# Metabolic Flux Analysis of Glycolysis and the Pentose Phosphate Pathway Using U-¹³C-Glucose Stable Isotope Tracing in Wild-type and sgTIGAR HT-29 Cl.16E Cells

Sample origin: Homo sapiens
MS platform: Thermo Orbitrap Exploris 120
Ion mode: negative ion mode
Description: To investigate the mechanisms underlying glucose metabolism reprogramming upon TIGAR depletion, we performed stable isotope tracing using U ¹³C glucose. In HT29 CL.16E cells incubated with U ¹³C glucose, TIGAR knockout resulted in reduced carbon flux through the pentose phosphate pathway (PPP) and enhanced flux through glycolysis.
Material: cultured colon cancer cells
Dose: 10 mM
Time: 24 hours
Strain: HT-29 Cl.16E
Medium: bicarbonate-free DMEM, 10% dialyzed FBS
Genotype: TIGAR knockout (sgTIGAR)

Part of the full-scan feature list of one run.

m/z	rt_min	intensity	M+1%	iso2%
231.062	5.61	4.1e5	-	-
194.030	5.61	4.1e5	-	-
150.031	5.61	2.6e5	-	-
116.929	5.62	8.0e5	-	-
366.991	5.62	3.6e5	-	-
300.049	5.62	3.5e5	-	-
194.906	5.63	1.7e6	-	-
308.076	5.63	1.2e6	-	-
146.966	5.63	1.0e6	-	-
306.069	5.63	2.3e5	-	-
341.046	5.64	1.3e6	32	-
340.043	5.64	9.4e5	-	-
638.133	5.64	6.8e5	-	-
639.136	5.64	6.4e5	-	-
317.058	5.64	6.3e5	-	-
640.139	5.64	5.7e5	65	25
133.014	5.64	5.6e5	14	-
343.053	5.64	5.5e5	-	-
168.989	5.64	4.0e5	-	-
423.049	5.64	3.9e5	38	-
137.028	5.64	3.9e5	-	-
662.122	5.64	3.4e5	-	-
422.046	5.64	3.2e5	-	-
663.125	5.64	2.7e5	31	17
637.129	5.64	2.5e5	-	-
418.990	5.64	2.5e5	33	-
135.021	5.64	2.5e5	-	-
684.104	5.64	2.3e5	65	21
683.101	5.64	2.2e5	-	-
682.097	5.64	2.1e5	-	-
425.056	5.64	2.0e5	-	-
152.047	5.65	4.7e5	-	-
136.024	5.65	4.3e5	-	-
661.118	5.65	3.7e5	-	-
660.115	5.65	3.6e5	-	-
134.036	5.65	3.1e5	-	-
272.883	5.65	2.3e5	-	-
397.042	5.65	2.1e5	33	-
151.043	5.65	5.5e5	-	-
92.034	5.65	4.0e5	-	-
133.033	5.65	3.6e5	-	-
149.037	5.66	4.6e5	-	-
152.047	5.67	1.8e6	-	-
147.030	5.67	5.6e5	12	-
131.026	5.67	3.6e5	-	-
134.036	5.67	1.2e6	-	-
151.043	5.67	1.1e6	-	-
133.033	5.67	7.5e5	-	-
150.040	5.67	4.0e5	-	-
129.019	5.67	4.0e5	-	-
143.991	5.67	2.8e5	-	-
132.029	5.67	2.7e5	-	-
201.026	5.68	1.7e6	-	-
146.966	5.68	1.4e6	-	-
116.929	5.68	7.7e5	-	-
154.062	5.68	2.6e5	-	-
195.906	5.68	2.4e5	13	-
168.043	5.68	8.0e5	-	-
282.958	5.68	3.1e5	-	-
203.023	5.68	2.5e5	-	-
196.036	5.69	1.8e6	-	-
111.009	5.69	1.3e6	-	-
197.040	5.69	1.3e6	-	-
112.012	5.69	6.4e5	-	-
116.026	5.69	6.2e5	-	-
87.009	5.69	2.4e5	-	-
431.029	5.69	1.6e6	-	-
432.033	5.69	1.5e6	-	-
433.036	5.69	1.1e6	-	-
434.039	5.69	5.3e5	46	-
456.028	5.69	3.8e5	-	-
232.013	5.69	3.7e5	-	-
453.018	5.69	3.7e5	-	-
168.981	5.69	3.0e5	-	-
426.013	5.70	8.1e5	-	-
202.969	5.70	7.5e5	-	-
236.903	5.70	2.1e6	-	-
280.062	5.70	1.0e6	-	-
464.968	5.70	2.6e5	-	-
390.900	5.71	2.1e6	-	-
830.305	5.71	6.4e5	-	-
203.082	5.71	5.7e5	-	-
260.939	5.71	5.5e5	-	-
586.854	5.71	5.3e5	-	-
397.890	5.71	4.3e5	-	-
610.800	5.71	4.0e5	-	-
244.040	5.71	3.0e5	-	-
344.005	5.71	2.9e5	-	-
279.949	5.71	2.8e5	-	-
275.045	5.71	2.3e5	-	-
412.870	5.71	1.3e6	-	-
174.947	5.71	9.9e5	-	-
232.902	5.71	4.5e5	-	-
318.920	5.71	3.4e5	-	-
114.056	5.71	3.3e5	-	-
188.953	5.71	2.9e5	-	-
804.789	5.71	2.8e5	-	-
782.808	5.71	2.1e5	-	-
398.886	5.72	1.7e6	-	-
534.805	5.72	6.3e5	-	-
684.831	5.72	3.9e5	-	-
160.930	5.72	3.5e5	-	-
634.745	5.72	3.0e5	-	-
338.989	5.72	2.9e5	-	-
924.748	5.72	2.6e5	-	-
452.802	5.72	2.1e5	-	-
316.869	5.72	1.9e6	-	-
412.882	5.72	1.8e6	-	-
201.071	5.72	1.0e6	24	-
416.843	5.72	7.9e5	-	-
202.932	5.72	6.6e5	-	-
554.779	5.72	3.7e5	-	-
652.755	5.72	3.5e5	-	-
518.845	5.72	3.1e5	-	-
608.836	5.72	2.9e5	-	-
296.882	5.72	2.9e5	-	-
300.909	5.72	2.9e5	-	-
548.815	5.72	2.7e5	-	-
203.087	5.73	1.6e6	-	-
254.913	5.73	1.0e6	-	-
330.879	5.73	5.0e5	-	-
356.861	5.73	3.0e5	-	-
826.772	5.73	2.5e5	-	-
420.868	5.73	2.3e5	-	-
280.947	5.73	2.0e5	-	-
902.766	5.73	2.0e5	-	-
488.877	5.73	1.2e6	-	-
510.859	5.73	6.3e5	-	-
556.786	5.73	4.5e5	-	-
434.852	5.73	3.8e5	-	-
654.764	5.73	3.6e5	-	-
450.838	5.73	3.1e5	-	-
258.926	5.73	2.7e5	-	-
458.810	5.73	2.3e5	-	-
296.895	5.73	9.7e5	-	-
179.884	5.73	3.5e5	-	-
335.879	5.73	2.3e5	-	-
237.902	5.73	2.0e5	-	-
298.858	5.74	4.6e5	-	-
706.813	5.74	3.6e5	-	-
394.846	5.74	2.1e5	-	-
194.900	5.74	8.5e5	-	-
195.033	5.74	7.8e5	-	-
728.795	5.74	4.4e5	-	-
178.973	5.74	3.8e5	-	-
296.869	5.74	2.5e5	-	-
428.856	5.74	2.3e5	-	-
92.034	5.75	4.8e5	-	-
750.777	5.75	4.2e5	-	-
130.087	5.75	3.9e5	-	-
197.895	5.75	1.6e6	-	-
336.887	5.75	1.4e6	-	-
234.029	5.75	1.4e6	-	-
630.818	5.75	7.8e5	-	-
318.877	5.75	6.6e5	-	-
265.148	5.75	5.1e5	-	-
548.081	5.75	3.6e5	-	-
848.753	5.75	2.3e5	-	-
668.815	5.75	2.3e5	-	-
216.018	5.75	2.1e5	-	-
532.841	5.76	1.1e6	-	-
198.893	5.76	5.2e5	-	-
547.077	5.76	3.0e5	-	-
178.960	5.76	2.3e5	-	-
332.006	5.76	2.3e5	-	-
545.071	5.76	2.0e5	-	-
532.829	5.76	2.7e5	-	-
434.864	5.77	1.6e6	-	-
152.986	5.77	9.1e5	-	-
301.125	5.77	1.9e6	-	-
632.204	5.77	1.9e6	8	-
193.026	5.77	1.5e6	-	-
621.167	5.77	1.4e6	53	-
613.140	5.77	1.2e6	20	11
397.095	5.77	1.2e6	-	-
623.173	5.77	9.0e5	-	-
620.163	5.77	8.7e5	-	-
618.157	5.77	8.0e5	54	-
398.099	5.77	6.6e5	-	-
616.150	5.77	6.2e5	27	-
627.187	5.77	4.1e5	-	-
352.861	5.77	2.5e5	-	-
330.071	5.77	2.5e5	-	-
300.122	5.77	2.4e5	-	-
396.092	5.77	2.1e5	-	-
391.075	5.77	1.3e6	10	-
290.088	5.77	9.8e5	17	-
293.098	5.77	6.4e5	-	-
628.190	5.77	5.9e5	-	-
652.800	5.77	5.3e5	-	-
299.118	5.77	4.7e5	-	-
327.061	5.77	2.9e5	-	-
322.045	5.77	2.8e5	-	-
674.783	5.77	2.3e5	-	-
329.068	5.77	2.1e5	-	-
136.024	5.78	1.2e6	-	-
381.091	5.78	2.7e5	-	-
135.021	5.78	9.3e5	-	-
433.106	5.79	9.1e5	-	-
194.900	5.79	8.7e5	-	-
